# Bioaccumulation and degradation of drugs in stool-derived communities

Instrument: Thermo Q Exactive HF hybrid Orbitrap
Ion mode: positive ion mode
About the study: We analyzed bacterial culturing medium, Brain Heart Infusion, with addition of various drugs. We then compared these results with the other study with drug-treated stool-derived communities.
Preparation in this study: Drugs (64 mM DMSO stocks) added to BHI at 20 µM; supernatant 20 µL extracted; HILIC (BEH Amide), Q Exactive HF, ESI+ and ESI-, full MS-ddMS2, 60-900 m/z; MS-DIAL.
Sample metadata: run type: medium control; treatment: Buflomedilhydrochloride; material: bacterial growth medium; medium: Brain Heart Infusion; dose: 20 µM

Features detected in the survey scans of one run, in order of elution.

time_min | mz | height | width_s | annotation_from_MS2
0.34 | 144.982 | 2.2e8 | 1 |
0.34 | 214.089 | 1.6e8 | 1 |
0.34 | 287.889 | 2.8e7 | 2 |
0.34 | 113.964 | 2.7e7 | 1 |
0.34 | 121.966 | 1.7e7 | 1 |
0.34 | 97.969 | 1.4e7 | 2 |
0.34 | 105.954 | 8.9e6 | 1 |
0.34 | 123.964 | 7.4e6 | 1 |
0.34 | 139.963 | 6.1e6 | 1 |
0.34 | 114.091 | 4.8e6 | 1 |
0.34 | 147.984 | 4.6e6 | 1 |
0.34 | 163.133 | 1.1e7 | 13 |
0.35 | 328.915 | 2.0e7 | 3 |
0.35 | 180.990 | 6.6e6 | 7 |
0.35 | 139.988 | 5.0e6 | 6 |
0.36 | 182.985 | 1.2e8 | 7 |
0.36 | 184.985 | 1.5e7 | 6 |
0.38 | 385.245 | 1.2e7 | 2 | C19H37N4S2+
0.38 | 569.406 | 5.5e6 | 2 |
0.40 | 459.240 | 5.6e6 | 2 |
0.40 | 431.209 | 5.3e6 | 2 |
0.40 | 211.087 | 4.5e6 | 2 | C13H11N2O+
0.41 | 137.107 | 1.7e7 | 2 | C8H13N2+
0.41 | 362.290 | 9.9e6 | 2 |
0.41 | 390.321 | 9.4e6 | 2 |
0.41 | 199.112 | 8.3e6 | 2 |
0.41 | 327.253 | 5.6e6 | 2 |
0.42 | 432.238 | 5.1e7 | 2 |
0.42 | 415.211 | 2.0e7 | 2 |
0.42 | 123.092 | 1.8e7 | 2 |
0.42 | 109.076 | 8.3e7 | 2 | C6H9N2+
0.43 | 308.185 | 3.1e8 | 1 | Buflomedil, C17H25NO4 [M+H]+
0.43 | 211.144 | 1.2e8 | 2 |
0.43 | 110.020 | 3.5e7 | 2 |
0.43 | 328.915 | 2.5e7 | 2 |
0.43 | 352.095 | 1.7e7 | 2 |
0.43 | 287.889 | 1.6e7 | 2 |
0.43 | 461.294 | 1.4e7 | 2 |
0.43 | 138.995 | 1.2e7 | 7 |
0.43 | 102.128 | 1.1e7 | 5 | C6H16N+
0.43 | 265.097 | 8.0e6 | 2 |
0.43 | 60.045 | 7.4e6 | 8 |
0.43 | 111.092 | 7.0e6 | 2 |
0.43 | 180.102 | 6.7e6 | 2 |
0.43 | 167.118 | 6.3e6 | 3 |
0.43 | 305.899 | 6.0e6 | 2 |
0.43 | 84.081 | 6.0e6 | 1 |
0.43 | 154.990 | 5.8e6 | 6 |
0.43 | 183.989 | 5.8e6 | 7 |
0.43 | 200.996 | 4.5e6 | 12 |
0.43 | 193.170 | 4.4e6 | 1 |
0.44 | 245.128 | 6.5e7 | 2 |
0.44 | 197.128 | 4.7e7 | 3 |
0.44 | 345.053 | 9.1e6 | 2 |
0.44 | 105.037 | 7.8e6 | 2 |
0.44 | 144.048 | 7.8e6 | 5 |
0.45 | 229.101 | 2.5e7 | 3 | C10H17N2O2S+
0.45 | 152.071 | 9.2e6 | 7 | C8H10NO2+
0.45 | 156.102 | 7.6e6 | 6 | C8H14NO2+
0.45 | 329.025 | 4.7e6 | 4 |
0.46 | 153.102 | 1.3e7 | 6 | C8H13N2O+
0.46 | 165.102 | 1.2e7 | 3 | C9H13N2O+
0.46 | 114.092 | 5.3e6 | 6 |
0.47 | 142.086 | 1.1e7 | 7 |
0.47 | 338.080 | 6.6e6 | 6 |
0.47 | 162.066 | 4.6e6 | 6 | C8H8N3O+
0.48 | 96.045 | 7.1e6 | 6 |
0.50 | 93.037 | 1.0e7 | 2 |
0.50 | 125.071 | 5.1e6 | 9 | C6H9N2O+
0.52 | 241.155 | 1.2e7 | 3 | C12H21N2O3+
0.52 | 202.144 | 7.3e6 | 3 | C10H20NO3+
0.53 | 139.087 | 3.5e7 | 5 | C7H11N2O+
0.53 | 93.037 | 1.9e7 | 2 |
0.53 | 195.113 | 1.4e7 | 4 | C10H15N2O2+
0.53 | 110.020 | 9.8e6 | 5 |
0.53 | 98.512 | 5.4e6 | 5 |
0.53 | 309.087 | 4.5e6 | 2 |
0.54 | 79.022 | 2.0e7 | 2 |
0.54 | 227.139 | 7.4e6 | 4 | C11H19N2O3+
0.54 | 181.097 | 5.0e6 | 4 |
0.54 | 86.060 | 2.2e7 | 3 |
0.54 | 430.201 | 1.3e7 | 2 | C19H32N3O6S+
0.55 | 100.076 | 1.0e8 | 2 |
0.55 | 114.055 | 6.5e6 | 4 | C5H8NO2+
0.56 | 81.017 | 3.1e7 | 1 |
0.56 | 361.048 | 5.2e6 | 2 |
0.56 | 219.973 | 5.4e7 | 3 |
0.56 | 178.946 | 1.7e7 | 4 |
0.56 | 261.123 | 1.1e7 | 3 | cyclo(tyrosyl-prolyl), C14H16N2O3 [M+H]+
0.57 | 79.022 | 1.9e9 | 1 |
0.57 | 101.079 | 5.9e6 | 4 |
0.57 | 135.499 | 5.0e6 | 3 |
0.58 | 178.090 | 4.6e6 | 3 |
0.59 | 144.988 | 1.7e7 | 5 |
0.59 | 80.028 | 6.0e6 | 4 |
0.60 | 256.960 | 6.7e7 | 6 |
0.60 | 80.021 | 4.3e7 | 7 |
0.60 | 63.998 | 2.6e7 | 6 |
0.60 | 254.965 | 4.5e6 | 4 |
0.61 | 79.022 | 5.0e9 | 3 |
